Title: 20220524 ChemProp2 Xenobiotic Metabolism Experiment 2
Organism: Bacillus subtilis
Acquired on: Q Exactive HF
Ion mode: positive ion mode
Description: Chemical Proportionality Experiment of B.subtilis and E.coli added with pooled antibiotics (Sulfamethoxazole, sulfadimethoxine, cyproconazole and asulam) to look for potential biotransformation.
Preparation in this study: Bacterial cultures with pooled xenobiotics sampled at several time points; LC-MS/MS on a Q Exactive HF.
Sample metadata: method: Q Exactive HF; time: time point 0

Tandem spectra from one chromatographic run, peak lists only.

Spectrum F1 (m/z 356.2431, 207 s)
55.9670|5.0;
57.0705|7.5;
65.0559|5.6;
74.0970|100.0;
77.9258|5.6;
91.0578|13.3;
224.8728|11.0;
303.0103|5.2

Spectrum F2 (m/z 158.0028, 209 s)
72.0812|3.1;
78.9975|8.7;
95.0497|2.5;
97.0079|36.5;
106.9922|21.9;
113.0599|3.8;
125.0025|100.0;
148.0185|4.3

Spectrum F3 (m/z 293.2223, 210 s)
57.0705|8.3;
66.0323|5.9;
74.0969|100.0;
220.0816|32.3

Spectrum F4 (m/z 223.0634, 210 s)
123.0806|100.0;
163.0868|74.4;
176.0957|66.7;
176.9812|48.8;
177.1388|81.9;
187.1475|44.4;
205.1325|96.6;
223.0630|74.1

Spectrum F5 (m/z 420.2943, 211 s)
57.0706|13.1;
71.0860|5.4;
74.0969|100.0;
85.1021|4.1;
145.1917|4.0;
149.0234|6.1;
219.0614|26.8;
303.3263|5.9

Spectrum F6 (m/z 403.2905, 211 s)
74.0970|100.0;
98.8637|5.5;
103.9280|5.3;
136.9054|6.8;
247.7988|5.8;
347.6965|6.0

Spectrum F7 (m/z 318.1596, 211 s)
74.0969|3.9;
198.1024|3.5;
210.1026|2.7;
211.1104|3.6;
300.1128|100.0;
303.3235|2.2;
318.1604|49.4

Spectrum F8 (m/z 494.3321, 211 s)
57.0704|11.7;
74.0970|100.0;
78.9432|5.9;
88.9568|5.8;
164.9494|5.8;
199.9823|6.7;
220.1636|35.9

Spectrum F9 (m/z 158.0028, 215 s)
72.0814|3.2;
78.9975|9.3;
97.0079|36.4;
106.9922|22.3;
113.0600|3.1;
125.0025|100.0;
148.0182|4.6

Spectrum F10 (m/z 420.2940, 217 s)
57.0705|14.8;
71.0860|9.0;
74.0970|100.0;
85.1014|3.7;
149.0227|5.3;
200.8831|3.1;
222.2559|13.5;
303.3167|3.7;
310.9492|3.4

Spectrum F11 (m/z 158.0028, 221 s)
72.0813|4.1;
78.9975|8.4;
95.0495|2.0;
97.0079|38.0;
106.9921|23.0;
113.0597|4.4;
125.0025|100.0;
148.0182|3.8

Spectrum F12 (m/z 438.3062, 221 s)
61.9319|5.3;
74.0969|100.0;
222.2375|14.1;
222.2616|12.0

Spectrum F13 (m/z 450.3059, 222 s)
55.8663|4.6;
56.1231|4.3;
57.0705|10.1;
66.2712|5.5;
74.0969|100.0;
113.0599|4.7;
115.6102|5.1;
219.6225|14.0;
219.6501|20.3;
274.6143|4.8

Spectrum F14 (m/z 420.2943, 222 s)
57.0705|14.4;
71.0860|4.4;
74.0969|100.0;
108.0742|2.6;
149.0225|5.1;
192.2439|2.8;
223.1634|10.5

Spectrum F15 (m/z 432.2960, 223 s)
57.0704|11.3;
74.0970|100.0;
190.1897|4.7;
303.3426|6.5

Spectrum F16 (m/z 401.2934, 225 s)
74.0969|100.0;
183.1622|11.7;
218.1973|54.8;
218.2231|12.2;
303.3371|11.4;
376.0020|5.3

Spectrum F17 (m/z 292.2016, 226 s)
70.0659|5.3;
74.0969|12.2;
84.0813|4.8;
84.9553|3.4;
104.0429|3.7;
124.1120|23.1;
124.1209|4.1;
153.1016|16.3;
167.1552|4.3;
193.1349|5.1;
195.1490|14.6;
249.1467|8.0;
264.2043|4.6;
292.2011|100.0

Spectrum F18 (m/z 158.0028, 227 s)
72.0813|4.0;
78.9975|8.3;
95.0496|2.4;
97.0079|35.5;
106.9921|23.7;
113.0598|3.5;
125.0025|100.0;
148.0185|4.7

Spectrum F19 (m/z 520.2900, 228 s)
57.0705|11.4;
74.0969|100.0;
103.1067|4.3;
133.0656|5.9

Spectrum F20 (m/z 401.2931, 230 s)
74.0969|100.0;
91.0490|6.3;
121.9807|5.7;
147.1847|6.5;
154.0020|7.4;
183.1626|10.4;
204.0483|6.4;
219.0571|59.4

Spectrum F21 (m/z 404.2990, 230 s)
74.0969|100.0;
75.1001|5.7;
220.2592|17.5;
281.9928|5.7;
346.0138|5.3;
352.3306|5.7

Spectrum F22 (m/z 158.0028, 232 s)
72.0813|3.3;
78.9974|9.4;
97.0079|36.5;
106.9922|20.3;
113.0598|3.5;
125.0025|100.0;
148.0184|4.1

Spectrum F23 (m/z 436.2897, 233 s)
57.0707|10.0;
70.9115|2.1;
74.0969|100.0;
218.1436|25.1;
303.3309|4.8

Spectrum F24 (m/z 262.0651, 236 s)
70.0656|2.9;
81.0128|3.2;
97.0077|4.3;
106.9920|12.0;
125.0025|29.1;
133.0649|18.3;
213.0694|15.3;
229.0646|3.4;
239.0242|2.5;
239.0484|11.9;
257.0596|100.0;
257.0912|3.7;
262.0652|2.4

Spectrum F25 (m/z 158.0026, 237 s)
72.0812|4.8;
78.9975|9.3;
95.0494|3.1;
97.0079|37.9;
106.9922|23.1;
113.0599|4.7;
125.0025|100.0;
148.0179|4.7

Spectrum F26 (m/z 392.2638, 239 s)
65.9649|5.6;
74.0970|100.0;
155.1539|7.6;
213.0585|6.7;
315.3099|6.4;
317.8008|7.1

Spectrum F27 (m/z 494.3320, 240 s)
57.0706|13.3;
74.0969|100.0;
79.0641|4.0;
135.0068|4.7;
393.1364|4.3

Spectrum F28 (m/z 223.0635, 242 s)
67.0547|56.7;
69.0706|69.0;
91.0576|61.9;
107.0861|62.8;
109.1015|100.0;
123.0804|96.9;
172.0139|92.4;
195.8948|50.0;
223.0632|77.4

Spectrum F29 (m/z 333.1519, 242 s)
166.1855|1.7;
219.2537|3.7;
219.2794|11.3;
291.1047|11.1;
294.2150|1.8;
303.3268|2.4;
315.1402|3.6;
333.1519|100.0

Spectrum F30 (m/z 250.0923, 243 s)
76.8989|2.6;
123.9343|2.6;
153.0031|3.5;
156.9982|9.6;
162.1227|2.9;
171.0137|83.9;
172.9932|13.7;
181.0336|5.3;
181.0755|20.2;
185.0289|10.0;
199.0450|64.4;
200.0861|3.2;
201.0249|3.3;
209.0679|8.0;
227.0774|100.0
